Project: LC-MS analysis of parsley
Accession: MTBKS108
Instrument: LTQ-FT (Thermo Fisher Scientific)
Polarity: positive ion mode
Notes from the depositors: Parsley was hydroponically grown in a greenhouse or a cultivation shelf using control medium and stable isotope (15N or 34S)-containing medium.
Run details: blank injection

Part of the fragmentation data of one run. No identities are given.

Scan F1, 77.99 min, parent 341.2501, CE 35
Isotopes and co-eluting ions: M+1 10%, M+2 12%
109.0280=235
120.9832=234
135.0982=368
149.0475=252
175.0923=170
245.1790=207
247.3135=539
299.1376=206
305.2232=293
323.2208=10000

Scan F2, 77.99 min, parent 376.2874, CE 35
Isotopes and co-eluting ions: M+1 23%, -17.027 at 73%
123.1179=1702
181.1848=1807
261.1443=1362
285.1195=1835
312.9690=2363
319.2195=1406
341.0474=3838
357.4070=1617
358.2366=4651
358.9989=10000

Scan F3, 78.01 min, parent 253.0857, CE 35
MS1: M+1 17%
129.0011=802
151.0156=10000
177.1986=811
178.9412=552
197.1059=624
211.2025=724
217.1499=1785
225.1703=1598
235.1795=4004
238.1746=2683

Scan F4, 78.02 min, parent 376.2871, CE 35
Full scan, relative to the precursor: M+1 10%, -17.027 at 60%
152.9373=3018
223.1741=2008
224.8920=2113
241.0330=1832
279.2444=1829
285.0524=1674
335.3965=2537
341.1385=6045
357.9821=4910
359.1378=10000

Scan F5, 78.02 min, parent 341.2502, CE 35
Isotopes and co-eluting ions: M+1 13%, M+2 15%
109.0545=280
120.9599=259
135.1138=329
147.0537=175
149.1584=200
231.1721=164
247.1754=615
299.2896=164
305.2470=403
323.2354=10000

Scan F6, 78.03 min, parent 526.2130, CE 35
214.9889=1732
322.4009=2502
410.1899=1846
434.7260=1917
449.7853=1740
465.2883=1733
466.3134=1548
480.2652=2078
490.7004=1959
508.3017=10000

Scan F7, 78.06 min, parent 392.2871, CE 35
149.0092=10000
149.8942=5098
166.9692=1606
280.2097=1974
288.3206=1166
304.2870=947
333.2282=935
343.1304=3616
356.8527=1222
375.1833=2744

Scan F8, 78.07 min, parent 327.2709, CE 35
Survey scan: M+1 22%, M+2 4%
129.9424=345
214.0783=524
250.2492=634
252.0076=561
282.2625=645
286.9259=391
293.2892=694
296.9725=333
310.2208=10000
311.2295=623

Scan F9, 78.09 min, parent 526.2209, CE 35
300.0755=1744
329.1767=1429
335.0717=1943
363.1485=1550
394.0909=2837
423.2421=2152
466.5059=3328
473.2913=1984
497.8732=3669
508.6589=10000

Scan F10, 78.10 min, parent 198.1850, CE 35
68.9887=4595
81.0179=4487
82.9991=9976
92.9797=3513
95.0101=4629
96.9424=10000
100.0191=3652
107.0123=6821
111.0585=3264
114.0589=3779

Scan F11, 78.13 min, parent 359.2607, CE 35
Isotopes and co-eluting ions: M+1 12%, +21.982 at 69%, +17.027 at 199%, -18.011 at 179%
105.9038=613
161.1342=598
209.1669=459
251.1394=812
255.2556=442
265.2761=731
271.2502=576
323.1913=589
341.3743=10000
342.3044=424

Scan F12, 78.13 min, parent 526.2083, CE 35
265.0113=4438
293.1748=4568
341.3209=5327
411.8618=3706
425.3141=4431
465.4674=5117
480.3797=3972
491.2910=3577
507.5429=7896
509.1058=10000

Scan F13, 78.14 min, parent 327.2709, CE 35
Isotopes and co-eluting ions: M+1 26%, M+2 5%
137.0039=620
176.8671=737
182.9126=677
250.9834=4170
252.8596=10000
255.1580=1337
297.2928=638
301.3269=616
311.1265=6821
311.9002=701

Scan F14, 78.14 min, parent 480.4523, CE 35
324.8970=1301
363.4303=1764
406.3232=1250
420.4332=1937
423.1902=1957
427.0502=1720
444.5108=1558
445.2304=2891
462.2920=10000
463.3739=6001

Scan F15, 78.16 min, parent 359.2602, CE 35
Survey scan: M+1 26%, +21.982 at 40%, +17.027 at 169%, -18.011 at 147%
106.0124=543
150.9902=251
250.9971=555
258.1968=240
265.1422=252
292.2404=226
315.3325=374
323.1599=494
340.3966=10000
341.3525=6309

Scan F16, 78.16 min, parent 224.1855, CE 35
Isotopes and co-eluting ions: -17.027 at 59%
164.8159=119
178.0582=217
182.8541=10000
200.8051=470
207.0100=5215
208.1443=579

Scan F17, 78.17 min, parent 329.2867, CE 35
174.8240=1263
183.0533=810
197.1335=916
250.9825=4934
252.8831=10000
255.2322=1492
283.2479=722
297.1350=722
311.1927=8320
312.1935=813

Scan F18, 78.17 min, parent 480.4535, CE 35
276.1385=1914
280.0700=1527
378.8268=1267
392.3523=1368
418.3330=1649
420.1521=1337
422.3275=3577
444.1545=2480
462.2709=10000
463.4171=5591

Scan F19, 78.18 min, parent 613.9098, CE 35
193.1490=5107
351.2904=3435
427.3387=3328
441.4478=3833
513.3557=3955
525.3780=10000
539.9158=3372
553.5276=6211
595.6954=8213
596.5799=4014

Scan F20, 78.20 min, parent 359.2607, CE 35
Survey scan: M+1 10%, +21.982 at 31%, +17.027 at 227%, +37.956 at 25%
102.1066=133
106.1287=263
247.1509=112
251.2524=555
265.2774=111
271.0523=326
313.3000=120
323.2950=274
340.3680=10000
341.2981=5190

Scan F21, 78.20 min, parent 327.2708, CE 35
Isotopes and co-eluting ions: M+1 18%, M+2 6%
98.8764=583
174.9591=2717
251.0597=4575
252.9243=10000
255.1968=1846
283.1404=1057
287.9333=906
297.2376=841
311.1823=9448
312.2887=667

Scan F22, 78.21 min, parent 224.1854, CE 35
178.1157=207
180.0628=172
182.8731=10000
207.0880=4700
208.0936=580

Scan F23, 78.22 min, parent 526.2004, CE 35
295.3162=3804
310.0537=4060
385.2891=3889
426.2101=4436
438.3185=3123
466.7155=3535
486.3483=3047
497.6569=3113
508.1324=10000
509.2042=9331

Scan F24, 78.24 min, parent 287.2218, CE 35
174.9435=2764
184.9803=1288
223.1581=1635
225.0192=1161
229.0830=1608
231.2787=2330
245.2705=1664
255.1609=10000
269.1151=9790
270.0943=1242

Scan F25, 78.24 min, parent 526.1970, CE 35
276.1786=3865
308.9547=4385
354.0836=7529
440.3500=6924
478.6575=3760
480.0857=4465
496.0375=7554
507.7145=6772
508.5657=6162
509.1902=10000

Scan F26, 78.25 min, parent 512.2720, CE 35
284.2994=2058
291.2365=2062
407.2974=3479
436.8193=2001
450.7727=4504
452.6914=1954
454.1121=2007
476.0837=2644
494.0114=10000
495.3611=9077

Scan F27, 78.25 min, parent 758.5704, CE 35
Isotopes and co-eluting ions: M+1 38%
281.2545=6812
353.0496=7275
415.0790=4626
485.6955=5972
526.0705=7183
561.1795=4790
642.5343=4265
697.9330=4153
740.3705=10000
742.9850=4788

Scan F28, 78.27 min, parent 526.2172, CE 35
243.1385=1941
337.2606=2142
354.3016=2874
366.1500=3450
380.8210=1860
466.2231=2124
501.5481=3892
507.4118=4500
508.4473=10000
509.3113=4507

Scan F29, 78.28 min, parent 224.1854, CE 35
178.0387=190
179.9411=173
182.8492=10000
200.7894=238
207.0213=4907
208.0486=585

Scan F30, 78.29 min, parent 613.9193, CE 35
268.0663=4631
269.1919=4568
377.1716=3708
391.2733=7183
483.2867=4446
525.1880=7178
539.3021=5044
595.2548=7988
596.5657=10000
597.2720=3855

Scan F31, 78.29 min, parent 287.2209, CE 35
124.8764=1707
162.9171=1069
174.8554=3003
187.0886=1052
224.9751=4280
243.1507=1576
255.2430=10000
258.1632=983
269.2401=9487
273.1736=3921

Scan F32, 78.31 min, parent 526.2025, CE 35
294.2535=1400
426.2310=1203
466.2470=1211
467.8508=1166
480.2084=2515
490.6905=3198
505.2900=1322
507.3573=2188
508.1537=10000
516.8488=1276

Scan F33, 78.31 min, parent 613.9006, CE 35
267.2882=10000
309.3602=5791
311.1351=9375
351.2513=7480
381.3090=9985
449.8326=6196
465.2701=5527
577.3683=5693
595.2863=6411
596.4169=6504

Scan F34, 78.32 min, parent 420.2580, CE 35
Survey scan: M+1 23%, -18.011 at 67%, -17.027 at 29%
122.9962=2167
164.9326=1852
169.0560=3027
292.9656=1906
346.3503=2600
355.8797=2952
357.6550=2303
384.4671=3823
402.3696=10000
403.1419=2749

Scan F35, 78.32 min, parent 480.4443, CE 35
253.0078=1409
379.3822=1653
385.1485=1240
392.3069=1405
421.2845=2067
427.1934=1477
435.1652=1418
456.3137=1821
462.1768=10000
463.8082=1552

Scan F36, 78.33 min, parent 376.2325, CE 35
123.1503=3076
138.9550=3547
174.0281=2201
209.1172=2150
255.2303=4895
317.0831=2766
323.3921=1976
341.0968=8853
358.3293=10000
359.2918=6353

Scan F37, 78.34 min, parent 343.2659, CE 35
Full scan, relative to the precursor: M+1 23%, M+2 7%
307.2388=382
325.2015=10000

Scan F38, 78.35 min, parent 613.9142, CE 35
277.0393=4556
281.3012=6353
352.9392=4504
383.1154=5654
391.2369=4814
425.3741=4666
483.4034=10000
497.4616=7886
595.2599=5898
596.1280=8818

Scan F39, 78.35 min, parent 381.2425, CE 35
122.9007=315
181.1184=320
267.2233=513
293.1915=725
320.8279=338
323.1464=624
335.2302=521
345.1599=299
363.2691=10000
372.8113=368

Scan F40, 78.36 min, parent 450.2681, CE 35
309.1391=2384
362.3373=3853
374.0121=2678
388.0269=2673
403.9407=2854
409.0460=3250
409.8640=2981
414.6986=3833
431.8414=6064
432.4950=10000

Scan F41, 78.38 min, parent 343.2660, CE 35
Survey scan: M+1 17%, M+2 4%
247.2677=114
307.2098=323
325.2320=10000

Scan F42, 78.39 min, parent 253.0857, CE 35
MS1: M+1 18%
128.9199=1180
150.9820=10000
179.1550=612
195.0667=1121
197.1833=685
207.1319=826
217.1767=1097
225.1322=1360
235.1611=3027
238.0330=1659

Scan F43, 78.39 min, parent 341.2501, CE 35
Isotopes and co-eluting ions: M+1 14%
109.0533=186
121.0044=387
134.9780=348
147.0103=227
149.0457=201
231.1956=203
245.1812=219
247.2952=555
305.2712=280
323.2128=10000

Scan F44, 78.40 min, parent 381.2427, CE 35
205.1515=205
237.2506=252
279.2398=203
303.1658=207
321.1395=430
323.1269=911
335.2078=521
363.2353=10000
364.1945=251
365.1139=254

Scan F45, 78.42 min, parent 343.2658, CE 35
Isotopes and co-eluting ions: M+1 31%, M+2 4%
307.2143=387
325.2321=10000

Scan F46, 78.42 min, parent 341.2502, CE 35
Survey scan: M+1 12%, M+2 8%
121.0779=292
135.0566=315
147.0345=237
149.0931=191
160.9630=153
172.8966=162
217.0827=172
247.2879=502
305.2520=268
323.2089=10000

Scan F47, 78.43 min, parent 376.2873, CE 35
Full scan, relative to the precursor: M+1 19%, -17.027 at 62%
278.2378=1298
308.9919=1538
320.2458=1736
326.1922=1405
327.2221=1254
341.2321=7344
345.1139=2487
357.2132=1177
358.3841=10000
359.2612=5884

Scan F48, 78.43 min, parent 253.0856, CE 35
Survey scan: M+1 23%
122.9629=695
128.9383=1357
151.0229=10000
195.1122=818
197.0534=1225
207.1299=773
217.1298=1335
224.9849=876
235.1189=3047
238.1376=2162

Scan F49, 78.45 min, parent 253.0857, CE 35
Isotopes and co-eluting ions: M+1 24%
128.9902=1521
151.0260=10000
167.1056=537
195.0679=506
197.0587=734
217.2610=638
225.1759=1324
235.1078=2463
238.0739=1740
253.0893=6313

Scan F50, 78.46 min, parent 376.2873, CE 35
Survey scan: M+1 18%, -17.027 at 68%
124.8748=1886
255.1985=3247
296.9688=2866
318.1979=1495
327.0865=1919
330.7461=1520
340.2867=2429
341.4037=2461
358.4017=5552
359.1875=10000

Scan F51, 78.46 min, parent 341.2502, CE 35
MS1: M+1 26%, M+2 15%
109.0373=238
121.0440=397
134.9680=301
146.9550=244
149.0592=171
183.1028=184
245.2247=219
247.2797=596
305.3122=379
323.2206=10000

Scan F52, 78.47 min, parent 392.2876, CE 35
123.1248=931
149.0339=10000
150.0885=4363
166.9577=3477
234.2854=923
280.0701=2144
351.1445=1130
361.4208=1211
374.3132=4065
375.2118=1571

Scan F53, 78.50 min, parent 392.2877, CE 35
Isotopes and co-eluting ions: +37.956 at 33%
148.9638=10000
149.8987=7324
166.9748=1594
168.0611=1144
279.7154=3237
304.3263=1396
351.0091=3699
356.7702=3887
374.3596=2844
375.3008=1713

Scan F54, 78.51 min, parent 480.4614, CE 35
266.9940=1472
322.2436=1099
408.3276=1835
420.4189=2039
421.2453=2761
423.3841=1866
444.4078=2898
462.2447=10000
463.3289=3215
471.5711=1760

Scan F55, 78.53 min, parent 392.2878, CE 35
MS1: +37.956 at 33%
148.9338=10000
149.9420=4407
166.8199=2109
167.8283=1404
261.9365=814
279.0813=2581
279.9727=3574
356.2306=1008
374.4193=5737
375.2573=904

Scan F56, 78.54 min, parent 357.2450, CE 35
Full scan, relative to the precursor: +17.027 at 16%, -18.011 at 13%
213.2267=349
243.1946=215
245.1533=408
263.2256=720
269.1406=281
283.3065=238
311.3365=298
314.7821=515
321.3440=297
339.3137=10000

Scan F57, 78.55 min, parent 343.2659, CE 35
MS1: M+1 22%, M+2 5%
109.0078=143
283.1792=124
295.1634=132
298.0926=109
299.0244=133
308.3409=377
313.0421=151
326.1996=10000
327.0360=859

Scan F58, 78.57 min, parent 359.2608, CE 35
102.0364=189
106.0425=498
314.2994=528
340.4001=10000
341.3589=3481

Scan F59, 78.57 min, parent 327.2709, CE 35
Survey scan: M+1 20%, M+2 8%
137.0047=845
174.9606=1512
197.1183=765
250.9150=5859
252.8697=10000
255.1250=2269
283.0872=694
297.2098=1327
311.1403=8223
312.1558=632

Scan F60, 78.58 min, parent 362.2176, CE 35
109.0303=1888
169.0707=1804
172.8081=2205
207.9652=1812
255.2160=1659
272.8416=1411
312.9831=3142
342.0014=3350
344.3551=10000
345.0881=4265

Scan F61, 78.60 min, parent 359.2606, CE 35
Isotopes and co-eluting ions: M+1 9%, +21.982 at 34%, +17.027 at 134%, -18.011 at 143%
102.0066=219
106.0590=344
340.4194=10000
341.3239=3604

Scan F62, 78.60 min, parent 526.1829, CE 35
220.1981=1650
252.1598=1991
409.4954=1912
438.3149=1696
452.1478=1586
461.3135=1548
462.1124=2297
498.2221=2323
507.2944=5303
508.5271=10000

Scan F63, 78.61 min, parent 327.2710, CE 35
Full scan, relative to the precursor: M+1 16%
174.8667=2062
177.0870=1178
183.0720=862
251.0029=4343
252.8719=8530
255.1275=2549
287.2010=706
293.1711=933
297.1947=1071
311.2075=10000

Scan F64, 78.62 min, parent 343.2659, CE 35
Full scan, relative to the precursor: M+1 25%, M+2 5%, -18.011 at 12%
169.0343=103
187.1977=106
255.1620=102
295.0621=220
308.1888=300
313.0357=254
326.2210=10000
327.1549=808

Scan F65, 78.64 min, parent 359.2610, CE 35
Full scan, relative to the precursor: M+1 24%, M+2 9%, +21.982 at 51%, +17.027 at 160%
102.0907=4565
105.9868=4719
251.2486=4111
265.2825=3975
296.3332=2625
313.0505=1544
314.3471=10000
323.3172=3083
327.2977=1434
349.9094=1296

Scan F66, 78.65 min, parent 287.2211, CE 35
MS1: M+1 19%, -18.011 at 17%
160.9112=2316
174.8493=2529
190.9477=1041
202.9777=1093
225.1147=1559
229.1736=1646
241.0794=1185
255.1709=9683
269.1528=10000
273.1087=1582

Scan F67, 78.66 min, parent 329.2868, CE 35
174.9360=1855
176.9687=1078
196.7811=714
214.9351=894
250.9521=3972
252.9087=9854
255.1413=1775
293.0650=722
297.0429=803
311.1488=10000

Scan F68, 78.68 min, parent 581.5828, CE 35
190.9263=1400
265.2545=1970
357.3765=1613
369.3394=1340
409.2549=1256
451.2671=1487
507.3592=1910
521.4089=4851
563.3725=10000
564.5033=1796

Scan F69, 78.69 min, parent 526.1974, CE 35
181.0179=4211
340.1310=5415
375.1514=4558
459.0688=7915
466.3644=10000
477.5383=4998
485.3729=5991
492.2713=5723
508.2723=9160
509.3036=9980

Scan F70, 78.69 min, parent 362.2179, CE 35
249.1910=1004
278.0129=922
281.0119=955
283.2442=1061
305.0775=1489
327.2330=2095
331.1061=1373
343.2446=893
344.3435=10000
345.1683=8457

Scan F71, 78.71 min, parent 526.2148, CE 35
290.0813=2064
438.4678=2271
448.4486=3274
459.3719=2419
465.4176=2705
467.4610=4441
490.2231=2133
507.4070=7007
508.4745=10000
509.2902=8965

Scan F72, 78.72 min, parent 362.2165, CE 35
122.9301=1884
209.2014=1082
238.1415=1096
252.3174=1345
303.0440=1196
305.2340=2908
326.7162=1952
327.3403=1246
344.2145=10000
345.2747=2191

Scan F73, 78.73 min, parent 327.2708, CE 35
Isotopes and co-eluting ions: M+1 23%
95.0355=249
213.1066=331
214.0937=423
228.2566=356
250.2617=703
282.0806=287
286.9457=262
292.2627=306
310.1641=10000
311.0799=1246

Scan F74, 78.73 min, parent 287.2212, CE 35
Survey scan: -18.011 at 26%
174.9611=2900
189.0030=2542
199.2022=1456
203.0542=1451
222.9546=2303
225.0513=3828
241.1564=4778
255.2451=10000
269.2542=9243
270.3309=1429

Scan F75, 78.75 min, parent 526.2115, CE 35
293.2447=2949
351.2098=2343
414.1684=2438
438.7455=2461
465.2828=3118
469.5399=2559
479.9857=2959
490.7435=2854
508.2732=10000
509.3408=4214

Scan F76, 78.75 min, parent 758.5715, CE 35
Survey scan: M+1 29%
281.1938=5591
307.2453=5410
408.2305=10000
428.9972=8999
501.9815=5342
514.2906=8154
572.7761=8804
610.7012=7261
694.0872=9512
740.5962=5366

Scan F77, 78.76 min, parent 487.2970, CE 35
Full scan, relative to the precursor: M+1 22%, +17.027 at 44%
267.2350=276
293.3075=148
357.1480=247
370.1188=196
375.1739=4248
399.2139=164
431.2211=10000
440.9384=188
441.9513=189
469.1703=598

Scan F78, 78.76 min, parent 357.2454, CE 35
245.2111=897
257.1212=387
263.2036=306
269.1633=384
282.3455=293
315.2676=320
321.3149=663
325.3536=708
339.3780=10000
340.3952=434

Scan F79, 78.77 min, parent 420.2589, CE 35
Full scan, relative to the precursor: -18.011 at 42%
157.0215=1169
170.8205=1320
275.2149=1399
285.1312=1886
346.0533=1052
371.4484=2375
385.1739=4819
402.1740=10000
407.1096=1498
410.8615=2203

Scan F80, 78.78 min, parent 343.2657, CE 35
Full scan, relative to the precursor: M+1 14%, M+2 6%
247.2444=154
307.3298=426
325.2474=10000

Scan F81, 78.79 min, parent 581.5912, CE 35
288.8976=4055
349.4209=4241
364.8464=5640
381.6989=4675
397.1451=4221
521.4285=4434
523.3286=8008
535.4612=9585
563.3438=10000
565.1005=5835

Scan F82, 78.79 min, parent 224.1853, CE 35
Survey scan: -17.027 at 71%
182.8990=10000
188.0145=117
196.1640=132
200.9086=479
207.0999=3613
208.1179=458

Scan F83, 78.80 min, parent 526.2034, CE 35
220.0696=3364
340.1443=4148
355.2471=3667
409.6746=3247
465.2786=5962
468.3075=3357
491.0897=4482
507.6174=10000
508.6041=9805
509.4644=4766

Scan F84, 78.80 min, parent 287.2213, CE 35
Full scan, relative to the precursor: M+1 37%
121.0989=872
149.1206=1119
175.0161=2930
213.0821=967
225.0256=2622
228.7454=1165
255.1657=10000
269.1494=8833
270.1564=1109
273.1558=1170

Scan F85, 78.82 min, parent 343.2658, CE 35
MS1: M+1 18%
247.2796=163
301.3190=106
307.3831=341
325.1822=10000

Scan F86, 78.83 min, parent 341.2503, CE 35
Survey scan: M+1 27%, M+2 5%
109.0716=188
121.0381=267
135.0821=527
148.9711=199
160.9529=201
173.0511=184
245.1385=182
247.2548=453
305.2977=254
323.1841=10000

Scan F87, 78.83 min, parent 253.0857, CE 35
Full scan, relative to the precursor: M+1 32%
128.9488=757
151.0978=10000
179.2005=768
195.1755=858
197.0511=1083
217.2130=936
225.1273=1166
234.1782=815
235.2024=3428
238.1064=1766

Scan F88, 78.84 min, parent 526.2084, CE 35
193.9341=2708
292.2462=3108
411.0139=3184
468.2014=2856
468.8737=2690
477.1639=2710
491.2703=6846
507.6544=7349
508.4006=10000
509.2617=2808

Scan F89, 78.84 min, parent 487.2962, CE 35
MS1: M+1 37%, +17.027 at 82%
354.1176=123
375.2731=3899
431.1642=10000
438.1135=106
445.7484=313
451.2299=161
452.5464=144
465.9348=154
469.1700=770

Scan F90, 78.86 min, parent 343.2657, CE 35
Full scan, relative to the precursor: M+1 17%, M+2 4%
247.3064=159
307.2083=409
325.1862=10000

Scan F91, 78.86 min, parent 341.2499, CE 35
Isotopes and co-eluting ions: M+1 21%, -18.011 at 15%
109.0343=201
121.0918=280
135.0689=416
147.0052=175
149.0917=196
217.1744=179
245.2884=175
247.2820=482
305.2118=337
323.2683=10000

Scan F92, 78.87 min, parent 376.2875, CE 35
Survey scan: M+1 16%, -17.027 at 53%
121.8803=1124
209.1000=559
251.2845=380
292.2349=486
320.1591=1981
327.2932=10000
331.0649=463
340.8495=1654
357.4249=4111
359.2007=1948

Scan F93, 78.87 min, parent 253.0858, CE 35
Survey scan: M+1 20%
128.9610=1179
147.0708=527
151.0015=10000
195.2458=984
197.1559=778
217.2415=1154
225.2361=1242
234.1431=628
235.1554=3303
238.1470=2418

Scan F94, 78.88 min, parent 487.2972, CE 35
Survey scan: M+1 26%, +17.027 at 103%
223.1436=190
281.1628=184
372.9096=119
375.2978=2817
399.3288=137
431.0911=10000
441.3905=127
469.2567=453

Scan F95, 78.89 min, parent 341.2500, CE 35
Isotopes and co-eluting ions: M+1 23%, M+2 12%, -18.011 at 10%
109.0721=168
121.0807=385
135.0247=337
147.0657=173
149.1843=187
161.0406=181
247.2750=366
299.1929=184
305.2972=327
323.2334=10000

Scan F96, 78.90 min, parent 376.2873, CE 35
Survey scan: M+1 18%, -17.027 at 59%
122.1228=679
289.2618=720
319.8899=763
327.3861=10000
328.2853=2300
340.3781=796
341.0942=809
354.7867=627
357.2967=4163
359.2718=748

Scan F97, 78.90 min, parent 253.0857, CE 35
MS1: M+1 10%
123.1205=655
128.9199=956
151.0112=10000
179.0606=441
195.1349=459
197.1014=581
217.2017=1011
225.1823=1221
235.0992=4209
238.1622=1343

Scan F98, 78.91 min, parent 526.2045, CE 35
298.2198=2590
327.0474=2134
394.0149=2107
403.0980=1365
469.7366=2798
480.2578=2216
482.2945=1469
490.8831=4744
507.7534=10000
509.3358=1901

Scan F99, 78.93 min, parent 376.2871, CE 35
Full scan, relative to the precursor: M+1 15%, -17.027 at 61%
121.8925=745
213.2349=577
313.2270=579
319.0209=933
320.1606=1244
332.0496=530
340.6808=1415
341.2947=959
348.3033=670
357.3996=10000

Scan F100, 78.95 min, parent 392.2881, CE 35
148.9741=10000
150.0327=7427
167.0510=2303
167.9939=1103
260.8737=1063
278.9037=1965
279.8368=1980
343.0594=1642
374.3496=5664
375.2119=2759
